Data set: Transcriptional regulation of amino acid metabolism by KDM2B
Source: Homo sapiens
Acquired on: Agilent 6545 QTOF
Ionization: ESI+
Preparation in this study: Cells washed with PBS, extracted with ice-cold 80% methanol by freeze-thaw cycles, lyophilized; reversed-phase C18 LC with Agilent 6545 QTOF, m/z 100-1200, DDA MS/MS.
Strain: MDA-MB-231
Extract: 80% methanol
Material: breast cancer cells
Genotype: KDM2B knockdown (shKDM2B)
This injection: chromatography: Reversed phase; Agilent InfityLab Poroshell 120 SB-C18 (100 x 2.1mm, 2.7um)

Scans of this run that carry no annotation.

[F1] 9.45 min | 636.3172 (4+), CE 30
Dominant (>30%): m/z 267.1009 287.1506 304.1773 550.3211 627.8094 665.3328 666.3488
Intermediate (10-30%): m/z 213.1615 249.0912 445.7306 454.7366 628.3319 681.0250 681.3453 682.3754 692.8582 726.7075 727.0420 737.4151 793.4454 908.4812 1066.5787

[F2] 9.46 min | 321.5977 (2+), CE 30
Dominant (>30%): m/z 160.0427
Intermediate (10-30%): m/z 91.0551 114.0379 162.0217 179.0492 217.0638 218.0585 233.0591 336.0992
Minor (<10%): m/z 71.2799 76.0224 116.0709 130.0494 142.0322 148.0768 161.0472 176.0708 220.0420 290.0960 308.0893 318.0918 408.1190

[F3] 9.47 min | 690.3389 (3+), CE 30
Dominant (>30%): m/z 172.1153 217.1364
Intermediate (10-30%): m/z 215.1382 243.1338 245.1308 374.1736
Minor (<10%): m/z 167.0820 173.1177 185.0924 218.1412 226.1182 233.0964 358.1110 461.2154 607.4462 714.7430 787.4175 918.4841 1206.6021 1320.6321 1510.2013 1778.8455

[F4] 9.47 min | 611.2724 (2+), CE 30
Dominant (>30%): m/z 86.0969 228.1344
Intermediate (10-30%): m/z 110.0718 143.1172 171.1131 253.0913 299.1736 313.2250 427.1365 505.2061 881.3290
Minor (<10%): m/z 241.0758 312.1130 356.1020 486.1918 514.1765 558.1841 608.2184 629.2189 679.2476 810.2939 1108.4568

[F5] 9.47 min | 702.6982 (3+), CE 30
Dominant (>30%): m/z 166.0872 201.0874 237.1238 272.0876 290.0985 385.1357 1235.6553 1363.7186
Intermediate (10-30%): m/z 242.1511 357.1794 403.1392 787.4346 864.4647 871.4702 953.5078 993.5125 997.5347 1106.5834 1198.6418 1236.6433 1364.7253 1462.8040

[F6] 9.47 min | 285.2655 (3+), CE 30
Dominant (>30%): m/z 140.1438
Minor (<10%): m/z 84.0812 97.0653 113.0601 141.1471 301.7666 306.2408 357.8274 358.3297 445.3729 463.3862 464.4169 557.5082 575.5110 576.5178

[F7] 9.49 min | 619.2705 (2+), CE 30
Dominant (>30%): m/z 86.0968 228.1338
Intermediate (10-30%): m/z 143.1185 171.1127 505.2047
Minor (<10%): m/z 87.1005 110.0716 120.0804 166.0869 200.1413 253.0949 299.1732 313.2249 356.1013 581.2203 608.2137 679.2458 826.2837 833.3262 897.3224 1060.4451 1061.4437

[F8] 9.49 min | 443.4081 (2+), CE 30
Dominant (>30%): m/z 140.1439
Intermediate (10-30%): m/z 696.6320 714.6562
Minor (<10%): m/z 70.5273 141.1472 152.0570 184.0745 443.4103 445.3739 463.3837 557.4924 575.5118 584.5071 602.5210 603.5179 697.6398 715.6509 746.6816 747.6628 772.6856

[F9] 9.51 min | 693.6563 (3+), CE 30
Dominant (>30%): m/z 226.1541 587.3376
Intermediate (10-30%): m/z 213.0878 227.1570 230.1145 231.0976 232.0737 241.0828 243.1338 339.2414 399.2273 468.2852 575.1678 588.3420
Minor (<10%): m/z 167.0820 212.1029 258.1100 344.0939 574.1748 646.2122 667.2634 889.2867

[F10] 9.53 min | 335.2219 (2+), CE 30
Dominant (>30%): m/z 89.0603 133.0862 217.0632
Intermediate (10-30%): m/z 80.0549 102.0677 116.0708 124.0806 177.1127 220.0417
Minor (<10%): m/z 70.0661 73.0293 87.0448 90.0636 91.0550 131.0709 134.0893 146.0938 155.0978 160.0429 189.0699 218.0688 317.0981

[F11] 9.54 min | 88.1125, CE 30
Dominant (>30%): m/z 70.0661
Intermediate (10-30%): m/z 72.9987
Minor (<10%): m/z 56.0506 60.0813 69.0706 72.0451

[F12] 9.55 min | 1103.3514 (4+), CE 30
Dominant (>30%): m/z 1219.1836 1219.7026 1220.1821 1317.2737 1317.7671 1318.2627
Intermediate (10-30%): m/z 993.5770 994.0779 1127.1523 1127.6587 1220.6669 1318.7512 1361.4270 1361.7606 1436.8325 1437.3043 1437.8240 1438.3282 1534.8854 1535.3929 1535.8495 1536.3634

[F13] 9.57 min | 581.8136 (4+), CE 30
Dominant (>30%): m/z 225.1247 243.1326 618.3499 627.3447 627.6731 628.0122 788.9002 839.9500
Intermediate (10-30%): m/z 171.1130 242.1871 247.1304 642.3192 678.7047 684.0522 698.8646 762.8993 775.8937 783.9085 847.9507 848.4671 852.9384 941.0142

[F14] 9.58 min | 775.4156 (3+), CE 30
Dominant (>30%): m/z 225.1217 243.1337 859.4216 860.4283 864.4363 864.9202 920.9680 921.4696 921.9770 985.0137 985.5131 986.0128 1041.5533 1042.0626 1042.5698
Intermediate (10-30%): m/z 242.1869 247.1302 356.2151 865.4224 982.5046 986.5121 1110.6036

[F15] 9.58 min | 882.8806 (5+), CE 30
Dominant (>30%): m/z 993.5735 994.0797 1127.6565 1219.1837 1219.7043 1220.1884 1220.6643
Intermediate (10-30%): m/z 609.8243 724.8713 725.3899 751.7706 752.1081 813.1367 813.4667 813.7969 1029.5771 1127.1549 1128.1605 1209.6285 1221.2026 1317.2244 1317.7687

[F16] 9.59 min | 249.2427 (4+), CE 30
Dominant (>30%): m/z 140.1437
Intermediate (10-30%): m/z 302.2805 358.3422 464.4174 576.5453
Minor (<10%): m/z 70.2222 88.0770 141.1469 161.0961 204.1371 245.7216 302.7835 315.2856 325.2873 351.3003 358.8449 465.4248 490.4360 491.4367 577.5433 602.5629 603.5602

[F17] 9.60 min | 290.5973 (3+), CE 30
Dominant (>30%): m/z 140.1439
Intermediate (10-30%): m/z 141.1469 479.3862 591.5104
Minor (<10%): m/z 69.9933 127.0757 169.0847 171.1025 213.1114 227.1282 255.1235 309.7628 340.2460 365.8244 366.2628 478.3937 480.3837 505.3975 590.5273 592.5057 617.5239 618.5148

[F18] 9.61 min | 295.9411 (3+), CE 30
Dominant (>30%): m/z 140.1437
Intermediate (10-30%): m/z 477.4017 589.5206
Minor (<10%): m/z 71.1448 141.1467 236.8783 250.8945 254.8879 267.8852 268.9027 279.1221 308.7775 364.8369 365.3405 445.3747 463.3838 478.4036 557.5048 575.5082 576.5178 590.5273 616.5354

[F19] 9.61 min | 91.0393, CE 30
Dominant (>30%): m/z 72.0816
Intermediate (10-30%): m/z 59.0308 70.0950 73.0464 77.0415
Minor (<10%): m/z 58.0344 65.0394

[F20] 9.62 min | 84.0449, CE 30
Dominant (>30%): m/z 84.0453
Intermediate (10-30%): m/z 55.0551 56.0502
Minor (<10%): m/z 69.9168 71.9530

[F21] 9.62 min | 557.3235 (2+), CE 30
Dominant (>30%): m/z 169.1343 197.1274 302.1691 602.3397 784.4774 785.4724 812.4826 813.4750
Intermediate (10-30%): m/z 86.0969 129.1023 301.6722 350.2037 503.2705 574.3446 603.3493
Minor (<10%): m/z 99.5953 278.2969 287.6775 309.6646 337.5183 572.6642 612.3318

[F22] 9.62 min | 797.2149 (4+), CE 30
Dominant (>30%): m/z 721.9189 722.1765 722.4158 746.9263 747.6820 750.6966 763.6993 767.9606 853.5056 854.1682 862.8282 863.1649 867.8257 891.1760 891.5294 905.5276 956.9003 962.2286 962.5730 962.8800 963.2202 963.5605

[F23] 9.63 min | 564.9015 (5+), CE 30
Dominant (>30%): m/z 548.4160 566.4346
Intermediate (10-30%): m/z 254.4099 266.1635 310.1146 327.7044 329.2402 336.1287 354.1400 567.9621 608.5837 658.3301 662.8550 663.0979 722.7107 759.7712

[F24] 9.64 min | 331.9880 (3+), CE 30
Dominant (>30%): m/z 140.1439
Intermediate (10-30%): m/z 98.9844 371.8510 427.9158 603.5491 715.6734 716.6905
Minor (<10%): m/z 70.7723 141.1474 169.0852 176.9902 372.3480 428.4102 464.4183 576.5441 604.5626 629.5737 741.6928 742.6887 743.6844

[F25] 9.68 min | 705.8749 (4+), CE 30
Dominant (>30%): m/z 310.1146 318.1186 327.7100 336.1287 354.1400 436.4702 439.0066 482.2374 559.5704 638.0790 662.8550 711.6899 749.7222 783.4092 821.7596 825.4136 974.9800 986.3392 1097.5660 1112.5825 2543.4531 2543.5747

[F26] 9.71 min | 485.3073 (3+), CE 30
Dominant (>30%): m/z 589.3740 688.4384 689.4291
Intermediate (10-30%): m/z 129.1023 199.1807 227.1148 313.2039 318.1995 476.2868 502.3295 540.3094 556.3455 575.3511 590.3640 801.5195
Minor (<10%): m/z 115.0869 131.6435 233.1471 330.1772 568.2961 732.4832 1099.6385

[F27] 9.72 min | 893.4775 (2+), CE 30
Dominant (>30%): m/z 185.1647 270.1069 389.1836 417.1794 1123.6450 1124.6438 1145.6105 1146.6025 1151.6686 1152.6678
Intermediate (10-30%): m/z 213.1588 216.0999 502.2652 530.2626 635.3041 723.3687 1363.7256 1420.7505 1421.7695 1539.7980 1540.8379 1567.8123

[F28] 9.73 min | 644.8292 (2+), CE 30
Dominant (>30%): m/z 120.0811 235.1066 263.1013 376.1874 442.2796 628.3344 743.3637 842.4360 913.4715
Intermediate (10-30%): m/z 175.1180 185.1283 217.0968 229.1179 300.1572 425.2492 447.2250 629.3403 744.3641 843.4413 914.4736
Minor (<10%): m/z 157.1336 1026.5449

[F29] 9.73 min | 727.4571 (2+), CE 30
Dominant (>30%): m/z 129.1022 898.5731 985.6106 1099.6493
Intermediate (10-30%): m/z 199.1802 469.3154 589.3585 614.3776 899.5666 986.6212 1100.6593 1101.6472 1227.7052
Minor (<10%): m/z 227.1765 242.1872 243.1446 330.1771 605.8590 688.4343 1081.6362 1082.6154 1228.7258

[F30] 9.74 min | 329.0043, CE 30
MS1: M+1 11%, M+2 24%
Dominant (>30%): m/z 98.9844
Minor (<10%): m/z 58.0659 169.0869 174.9927 176.9902
